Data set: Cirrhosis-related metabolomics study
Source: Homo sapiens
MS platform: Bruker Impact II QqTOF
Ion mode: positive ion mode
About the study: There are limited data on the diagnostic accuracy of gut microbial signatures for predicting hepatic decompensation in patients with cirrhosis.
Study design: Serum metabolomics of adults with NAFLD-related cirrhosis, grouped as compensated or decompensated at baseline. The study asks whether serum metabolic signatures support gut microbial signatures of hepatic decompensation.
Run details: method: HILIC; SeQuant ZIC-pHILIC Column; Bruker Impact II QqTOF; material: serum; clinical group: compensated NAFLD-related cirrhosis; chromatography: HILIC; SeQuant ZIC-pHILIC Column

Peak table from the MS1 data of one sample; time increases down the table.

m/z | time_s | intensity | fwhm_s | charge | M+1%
172.995 | 1483 | 4.2e2 | 3 | - | -
177.013 | 1484 | 6.4e2 | 3 | - | -
175.034 | 1486 | 6.3e2 | 10 | - | -
125.076 | 1486 | 6.6e2 | 5 | - | -
143.059 | 1486 | 5.8e2 | 11 | - | -
116.990 | 1487 | 4.5e2 | 2 | - | -
82.030 | 1488 | 9.0e2 | 13 | - | -
73.068 | 1489 | 6.6e2 | 9 | - | -
217.045 | 1489 | 5.6e2 | 7 | - | -
126.060 | 1492 | 5.5e2 | 7 | - | -
329.220 | 1493 | 6.1e2 | 2 | - | -
163.024 | 1494 | 6.8e2 | 26 | - | -
140.074 | 1494 | 5.8e2 | 4 | - | -
305.974 | 1496 | 7.4e2 | 18 | - | -
329.220 | 1497 | 6.5e2 | 2 | - | -
177.013 | 1497 | 4.5e2 | 3 | - | -
217.045 | 1498 | 6.5e2 | 12 | - | -
116.991 | 1498 | 5.5e2 | 3 | - | -
128.076 | 1498 | 6.8e2 | 19 | - | -
159.002 | 1498 | 6.4e2 | 7 | - | -
175.035 | 1499 | 6.1e2 | 7 | - | -
315.239 | 1499 | 1.0e3 | 44 | - | -
305.973 | 1503 | 7.1e2 | 11 | - | -
132.107 | 1504 | 7.9e2 | 3 | - | -
172.995 | 1504 | 4.2e2 | 5 | - | -
104.997 | 1505 | 9.2e2 | 5 | - | -
126.060 | 1505 | 4.7e2 | 3 | - | -
173.991 | 1506 | 6.5e2 | 4 | - | -
159.003 | 1506 | 4.4e2 | 4 | - | -
203.082 | 1507 | 4.1e2 | 3 | - | -
217.045 | 1508 | 6.6e2 | 10 | - | -
191.006 | 1508 | 4.4e2 | 2 | - | -
175.033 | 1510 | 5.8e2 | 11 | - | -
329.218 | 1511 | 5.9e2 | 13 | - | -
173.991 | 1512 | 6.0e2 | 3 | - | -
125.076 | 1513 | 6.5e2 | 12 | - | -
102.059 | 1513 | 4.8e2 | 3 | - | -
128.075 | 1514 | 5.2e2 | 5 | - | -
305.973 | 1515 | 6.0e2 | 3 | - | -
132.108 | 1517 | 5.7e2 | 4 | - | -
143.059 | 1518 | 8.5e2 | 24 | - | -
172.995 | 1520 | 5.1e2 | 3 | - | -
126.060 | 1520 | 5.6e2 | 2 | - | -
177.013 | 1521 | 4.9e2 | 2 | - | -
315.239 | 1522 | 9.8e2 | 26 | - | -
329.216 | 1522 | 4.2e2 | 3 | - | -
175.033 | 1522 | 6.9e2 | 5 | - | -
305.974 | 1522 | 6.3e2 | 13 | - | -
163.024 | 1525 | 9.4e2 | 12 | - | -
172.995 | 1527 | 5.5e2 | 5 | - | -
221.093 | 1527 | 4.6e2 | 3 | - | -
162.040 | 1527 | 4.1e2 | 3 | - | -
159.057 | 1527 | 4.6e2 | 2 | - | -
329.219 | 1527 | 5.3e2 | 8 | - | -
175.034 | 1528 | 5.5e2 | 5 | - | -
132.107 | 1530 | 5.0e2 | 4 | - | -
172.995 | 1530 | 4.5e2 | 3 | - | -
173.991 | 1531 | 7.1e2 | 11 | - | -
311.208 | 1532 | 1.3e3 | 124 | - | -
125.076 | 1533 | 6.5e2 | 10 | - | -
81.035 | 1534 | 8.4e2 | 35 | - | -
203.081 | 1534 | 4.4e2 | 3 | - | -
128.076 | 1535 | 7.1e2 | 7 | - | -
172.996 | 1537 | 6.3e2 | 4 | - | -
163.024 | 1537 | 6.3e2 | 4 | - | -
159.056 | 1537 | 5.8e2 | 3 | - | -
203.082 | 1539 | 4.8e2 | 3 | - | -
125.076 | 1539 | 6.3e2 | 8 | - | -
128.076 | 1540 | 6.0e2 | 6 | - | -
159.002 | 1540 | 6.0e2 | 10 | - | -
177.013 | 1541 | 4.7e2 | 6 | - | -
163.024 | 1542 | 7.4e2 | 7 | - | -
173.991 | 1543 | 7.2e2 | 23 | - | -
159.001 | 1544 | 5.3e2 | 7 | - | -
172.996 | 1544 | 4.9e2 | 3 | - | -
329.219 | 1545 | 6.3e2 | 12 | - | -
132.107 | 1545 | 5.3e2 | 3 | - | -
219.060 | 1546 | 4.9e2 | 4 | - | -
217.044 | 1547 | 6.1e2 | 2 | - | -
159.056 | 1548 | 6.4e2 | 17 | - | -
163.025 | 1548 | 6.4e2 | 8 | - | -
125.076 | 1550 | 5.4e2 | 3 | - | -
177.013 | 1551 | 5.5e2 | 6 | - | -
217.046 | 1552 | 5.9e2 | 4 | - | -
172.995 | 1553 | 5.7e2 | 4 | - | -
159.002 | 1554 | 4.6e2 | 4 | - | -
73.069 | 1554 | 4.4e2 | 3 | - | -
126.060 | 1557 | 5.5e2 | 2 | - | -
305.975 | 1557 | 4.8e2 | 3 | - | -
315.238 | 1560 | 1.2e3 | 39 | - | -
132.108 | 1560 | 5.9e2 | 5 | - | -
329.219 | 1561 | 5.8e2 | 14 | - | -
203.082 | 1563 | 7.0e2 | 8 | - | -
175.034 | 1563 | 6.0e2 | 4 | - | -
73.068 | 1564 | 4.7e2 | 2 | - | -
177.013 | 1564 | 5.7e2 | 3 | - | -
172.995 | 1565 | 4.6e2 | 3 | - | -
86.101 | 1567 | 4.0e2 | 2 | - | -
125.076 | 1567 | 5.1e2 | 7 | - | -
73.068 | 1569 | 3.6e2 | 2 | - | -
305.976 | 1569 | 6.8e2 | 2 | - | -
172.995 | 1569 | 4.2e2 | 4 | - | -
177.013 | 1569 | 5.3e2 | 7 | - | -
203.082 | 1570 | 6.6e2 | 9 | - | -
175.034 | 1571 | 6.4e2 | 17 | - | -
126.060 | 1572 | 4.2e2 | 3 | - | -
125.076 | 1573 | 5.4e2 | 6 | - | -
217.045 | 1573 | 8.1e2 | 16 | - | -
201.068 | 1573 | 5.4e2 | 9 | - | -
73.068 | 1573 | 5.3e2 | 4 | - | -
141.044 | 1574 | 4.3e2 | 3 | - | -
329.217 | 1575 | 5.3e2 | 3 | - | -
86.101 | 1578 | 4.4e2 | 3 | - | -
72.085 | 1578 | 4.3e2 | 2 | - | -
201.066 | 1578 | 5.3e2 | 4 | - | -
73.069 | 1580 | 5.0e2 | 3 | - | -
163.023 | 1581 | 6.3e2 | 9 | - | -
305.973 | 1582 | 5.5e2 | 6 | - | -
217.044 | 1583 | 6.7e2 | 4 | - | -
141.044 | 1583 | 3.8e2 | 2 | - | -
201.068 | 1583 | 4.9e2 | 3 | - | -
128.076 | 1584 | 6.9e2 | 54 | - | -
132.107 | 1584 | 5.6e2 | 7 | - | -
315.241 | 1585 | 9.5e2 | 3 | - | -
163.023 | 1585 | 5.3e2 | 2 | - | -
175.033 | 1586 | 6.0e2 | 2 | - | -
305.973 | 1589 | 4.7e2 | 4 | - | -
217.045 | 1590 | 5.6e2 | 5 | - | -
141.045 | 1591 | 4.7e2 | 4 | - | -
159.002 | 1592 | 8.6e2 | 9 | - | -
172.995 | 1593 | 5.9e2 | 12 | - | -
82.030 | 1593 | 8.7e2 | 34 | - | -
159.056 | 1593 | 8.2e2 | 13 | - | -
329.217 | 1593 | 5.3e2 | 3 | - | -
221.094 | 1594 | 9.0e2 | 32 | - | -
104.997 | 1594 | 8.8e2 | 8 | - | -
157.023 | 1594 | 7.8e2 | 4 | - | -
173.991 | 1594 | 7.7e2 | 2 | - | -
125.076 | 1595 | 5.5e2 | 15 | - | -
132.108 | 1595 | 3.8e2 | 2 | - | -
73.068 | 1596 | 6.3e2 | 13 | - | -
162.039 | 1600 | 5.2e2 | 2 | - | -
126.059 | 1600 | 4.2e2 | 5 | - | -
163.024 | 1601 | 6.2e2 | 17 | - | -
201.067 | 1601 | 6.0e2 | 9 | - | -
175.034 | 1601 | 4.4e2 | 3 | - | -
329.218 | 1601 | 4.4e2 | 7 | - | -
157.023 | 1602 | 8.6e2 | 52 | - | -
315.239 | 1603 | 9.8e2 | 29 | - | -
104.997 | 1603 | 7.6e2 | 14 | - | -
173.991 | 1604 | 6.6e2 | 12 | - | -
175.034 | 1605 | 9.4e2 | 3 | - | -
116.991 | 1605 | 4.2e2 | 4 | - | -
159.002 | 1606 | 6.1e2 | 13 | - | -
217.045 | 1606 | 6.0e2 | 11 | - | -
128.076 | 1608 | 6.9e2 | 10 | - | -
219.077 | 1609 | 6.9e2 | 4 | - | -
305.974 | 1610 | 6.0e2 | 14 | - | -
177.012 | 1610 | 5.0e2 | 2 | - | -
141.045 | 1610 | 4.7e2 | 6 | - | -
203.083 | 1611 | 8.5e2 | 13 | - | -
172.995 | 1612 | 6.9e2 | 5 | - | -
329.216 | 1613 | 4.7e2 | 1 | - | -
163.024 | 1613 | 5.5e2 | 5 | - | -
201.067 | 1614 | 4.3e2 | 5 | - | -
125.076 | 1617 | 5.8e2 | 13 | - | -
73.068 | 1617 | 6.4e2 | 9 | - | -
159.002 | 1619 | 5.6e2 | 9 | - | -
201.067 | 1621 | 6.0e2 | 4 | - | -
132.107 | 1622 | 4.9e2 | 11 | - | -
329.218 | 1623 | 7.5e2 | 5 | - | -
172.996 | 1623 | 4.7e2 | 7 | - | -
82.030 | 1623 | 7.1e2 | 8 | - | -
219.077 | 1624 | 4.5e2 | 2 | - | -
104.997 | 1625 | 1.0e3 | 20 | - | -
143.060 | 1625 | 9.2e2 | 35 | - | -
159.002 | 1625 | 5.7e2 | 4 | - | -
125.076 | 1625 | 6.5e2 | 1 | - | -
315.239 | 1626 | 9.8e2 | 15 | - | -
128.076 | 1626 | 8.4e2 | 27 | - | -
162.040 | 1627 | 5.7e2 | 2 | - | -
221.093 | 1628 | 6.4e2 | 17 | - | -
173.991 | 1628 | 6.5e2 | 25 | - | -
203.084 | 1629 | 5.6e2 | 3 | - | -
163.024 | 1629 | 5.3e2 | 5 | - | -
125.076 | 1630 | 6.3e2 | 4 | - | -
141.046 | 1630 | 6.8e2 | 5 | - | -
159.056 | 1631 | 8.1e2 | 27 | - | -
201.068 | 1631 | 6.3e2 | 8 | - | -
329.219 | 1631 | 6.0e2 | 9 | - | -
132.107 | 1631 | 4.4e2 | 2 | - | -
163.024 | 1633 | 6.1e2 | 3 | - | -
219.078 | 1633 | 4.1e2 | 2 | - | -
177.013 | 1633 | 4.4e2 | 3 | - | -
82.030 | 1634 | 8.0e2 | 17 | - | -
313.151 | 1639 | 5.6e2 | 3 | - | -
173.991 | 1639 | 5.4e2 | 9 | - | -
81.035 | 1640 | 8.3e2 | 18 | - | -
131.123 | 1643 | 5.4e2 | 13 | - | -
311.207 | 1643 | 6.3e2 | 7 | - | -
